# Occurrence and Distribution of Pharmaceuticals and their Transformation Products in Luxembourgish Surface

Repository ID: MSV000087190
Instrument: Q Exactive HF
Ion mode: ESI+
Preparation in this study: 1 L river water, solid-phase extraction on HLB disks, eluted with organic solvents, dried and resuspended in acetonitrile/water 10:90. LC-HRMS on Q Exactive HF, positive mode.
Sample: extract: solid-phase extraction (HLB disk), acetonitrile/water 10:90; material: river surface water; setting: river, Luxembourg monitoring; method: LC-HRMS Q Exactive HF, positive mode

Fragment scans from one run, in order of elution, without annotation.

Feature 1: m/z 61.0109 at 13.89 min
[[61.011,100],[61.040,27],[61.065,78],[61.084,10]]

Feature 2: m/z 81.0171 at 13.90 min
[[63.007,21],[64.014,5],[65.994,58],[81.017,100]]

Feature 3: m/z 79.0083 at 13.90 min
[[61.011,34],[62.019,8],[63.998,100]]

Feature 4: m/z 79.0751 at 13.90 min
[[61.011,34],[62.019,9],[63.998,100]]

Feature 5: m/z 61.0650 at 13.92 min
[[61.011,100],[61.040,24],[61.065,72],[61.087,1]]

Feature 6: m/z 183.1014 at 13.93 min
[[71.049,9],[81.070,7],[93.070,9],[95.049,10],[95.086,20],[99.044,18],[105.070,6],[109.065,7],[109.101,16],[119.086,13],[121.101,9],[123.044,9],[123.081,31],[125.060,11],[137.096,34],[147.080,7],[150.951,11],[155.086,24],[155.107,9],[165.091,35],[168.094,10],[183.101,100]]

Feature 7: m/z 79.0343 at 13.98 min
[[61.011,34],[62.019,8],[63.998,100]]

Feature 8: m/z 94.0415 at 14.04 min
[[53.039,1],[65.039,2],[66.047,18],[92.058,1],[94.042,100]]

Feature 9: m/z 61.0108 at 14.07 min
[[61.011,100],[61.040,27],[61.065,92],[61.087,1]]

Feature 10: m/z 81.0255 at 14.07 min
[[63.007,36],[64.014,8],[65.994,100]]

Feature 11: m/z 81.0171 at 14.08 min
[[63.007,21],[64.014,5],[65.994,60],[81.017,100]]

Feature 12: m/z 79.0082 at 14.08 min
[[61.011,35],[62.019,8],[63.998,100]]

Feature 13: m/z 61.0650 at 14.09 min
[[61.011,100],[61.040,26],[61.065,98],[61.087,1]]

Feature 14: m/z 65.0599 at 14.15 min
[[53.003,100],[55.872,75]]

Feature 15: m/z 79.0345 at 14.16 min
[[61.011,35],[62.019,9],[63.998,100]]

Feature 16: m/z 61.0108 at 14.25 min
[[61.011,100],[61.040,29],[61.065,93],[61.087,1]]

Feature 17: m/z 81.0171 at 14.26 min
[[63.007,21],[64.014,5],[65.994,58],[81.017,100]]

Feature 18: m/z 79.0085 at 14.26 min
[[61.011,34],[62.019,8],[63.998,100]]

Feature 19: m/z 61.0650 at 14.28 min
[[61.011,94],[61.040,29],[61.065,100]]

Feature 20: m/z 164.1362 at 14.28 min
[[134.032,7],[136.048,6],[136.076,100]]

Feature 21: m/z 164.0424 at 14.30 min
[[134.032,6],[136.048,4],[136.076,62],[164.043,100]]

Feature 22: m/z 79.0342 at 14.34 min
[[61.011,34],[62.019,8],[63.998,100]]

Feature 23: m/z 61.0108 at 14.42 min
[[61.011,93],[61.040,30],[61.065,100]]

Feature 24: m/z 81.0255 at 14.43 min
[[63.007,37],[64.014,8],[65.994,100]]

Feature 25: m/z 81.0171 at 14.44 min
[[63.007,21],[64.014,5],[65.994,61],[81.017,100]]

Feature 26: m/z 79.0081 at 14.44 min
[[61.011,34],[62.019,8],[63.998,100]]

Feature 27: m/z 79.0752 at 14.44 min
[[61.011,35],[62.019,8],[63.998,100]]

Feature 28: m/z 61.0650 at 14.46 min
[[61.011,100],[61.040,32],[61.065,99]]

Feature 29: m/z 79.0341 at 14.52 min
[[61.011,34],[62.019,8],[63.998,100]]

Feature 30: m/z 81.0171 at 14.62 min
[[63.007,21],[64.014,5],[65.994,58],[81.017,100]]
